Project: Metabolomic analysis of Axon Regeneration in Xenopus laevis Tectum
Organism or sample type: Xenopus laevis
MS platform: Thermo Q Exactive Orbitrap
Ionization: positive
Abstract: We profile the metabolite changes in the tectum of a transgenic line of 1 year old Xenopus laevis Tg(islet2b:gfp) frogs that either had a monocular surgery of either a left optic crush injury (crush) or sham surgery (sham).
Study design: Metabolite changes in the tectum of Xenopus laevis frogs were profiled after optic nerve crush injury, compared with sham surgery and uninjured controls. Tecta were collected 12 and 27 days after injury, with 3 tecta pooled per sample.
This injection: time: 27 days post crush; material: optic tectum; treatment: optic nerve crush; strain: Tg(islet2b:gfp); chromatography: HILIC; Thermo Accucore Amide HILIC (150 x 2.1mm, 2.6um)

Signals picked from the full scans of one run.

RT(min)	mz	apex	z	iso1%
2.37	251.1846	1.1e5	-	-
2.37	591.3487	1.1e5	-	-
2.37	188.1641	1.1e5	-	-
2.37	289.1403	1.1e5	-	-
2.37	834.5761	1.1e5	-	-
2.37	178.1335	1.1e5	-	-
2.37	300.2889	1.0e5	-	-
2.37	270.2784	1.0e5	-	-
2.37	526.4299	1.0e5	-	-
2.37	398.2403	9.9e4	-	-
2.37	72.4892	9.9e4	-	-
2.37	131.1177	9.9e4	-	-
2.37	625.3906	9.8e4	-	-
2.37	537.3385	9.8e4	-	-
2.37	855.5053	9.7e4	-	-
2.37	122.0964	9.7e4	-	-
2.37	69.9229	9.7e4	-	-
2.37	174.1485	9.7e4	-	-
2.37	796.5397	9.5e4	1	62
2.37	697.9529	9.4e4	-	-
2.37	155.1539	9.3e4	-	-
2.37	318.2914	9.3e4	-	-
2.37	473.2633	9.1e4	-	-
2.37	790.5508	9.1e4	1	54
2.37	449.3474	9.1e4	-	-
2.37	280.2991	9.0e4	-	-
2.37	319.1144	9.0e4	-	-
2.37	591.3852	8.9e4	-	-
2.37	67.5975	8.7e4	-	-
2.37	340.3928	8.6e4	-	-
2.37	434.3114	8.6e4	-	-
2.37	129.1385	8.5e4	-	-
2.37	244.2265	8.4e4	-	-
2.37	77.3809	8.4e4	-	-
2.37	328.2320	8.4e4	-	-
2.37	460.2677	8.3e4	-	-
2.37	172.1692	8.3e4	-	-
2.37	592.3887	8.2e4	-	-
2.37	114.1044	8.2e4	-	-
2.37	503.3330	8.2e4	-	-
2.37	533.3439	8.2e4	-	-
2.37	117.1023	8.1e4	-	-
2.37	221.1854	8.1e4	-	-
2.37	363.1406	8.0e4	-	-
2.37	74.8146	8.0e4	-	-
2.37	504.3364	7.9e4	-	-
2.37	340.3201	7.8e4	-	-
2.37	443.3329	7.7e4	-	-
2.37	222.1695	7.6e4	-	-
2.37	465.2600	7.6e4	-	-
2.37	493.2031	7.6e4	-	-
2.37	320.2940	7.5e4	-	-
2.37	228.2681	7.5e4	-	-
2.37	669.4170	7.5e4	-	-
2.37	454.3726	7.5e4	-	-
2.37	547.3228	7.4e4	-	-
2.37	570.4195	7.4e4	-	-
2.37	817.4691	7.3e4	-	-
2.37	472.2740	7.3e4	-	-
2.37	468.3883	7.2e4	-	-
2.37	193.1809	7.2e4	-	-
2.37	477.2291	7.2e4	-	-
2.37	449.2859	7.2e4	-	-
2.37	119.0854	7.1e4	-	-
2.37	230.1646	7.1e4	-	-
2.37	242.9249	7.1e4	-	-
2.37	303.1196	7.1e4	-	-
2.37	342.1009	7.1e4	-	-
2.37	302.2836	7.0e4	-	-
2.37	326.3773	6.9e4	-	-
2.37	570.4561	6.9e4	-	-
2.37	774.5568	6.8e4	-	-
2.37	270.3147	6.8e4	-	-
2.37	829.4378	6.8e4	-	-
2.37	317.0483	6.8e4	-	-
2.37	498.3985	6.8e4	-	-
2.37	328.3200	6.7e4	-	-
2.37	460.3102	6.7e4	-	-
2.37	556.4404	6.7e4	-	-
2.37	214.1812	6.7e4	-	-
2.37	373.2458	6.6e4	-	-
2.37	183.1488	6.6e4	-	-
2.37	707.4324	6.6e4	-	-
2.37	239.1482	6.6e4	-	-
2.37	407.1667	6.5e4	-	-
2.37	424.3620	6.4e4	-	-
2.37	240.1799	6.4e4	-	-
2.37	204.1397	6.3e4	-	-
2.37	459.3070	6.3e4	-	-
2.37	303.1406	6.2e4	-	-
2.37	721.5049	6.2e4	-	-
2.37	733.4794	6.2e4	-	-
2.37	79.7064	6.0e4	-	-
2.37	526.3935	6.0e4	-	-
2.37	368.3513	6.0e4	-	-
2.37	186.1848	5.9e4	-	-
2.37	444.3305	5.9e4	-	-
2.37	807.4485	5.9e4	-	-
2.37	479.0944	5.8e4	-	-
2.37	830.5449	5.7e4	-	-
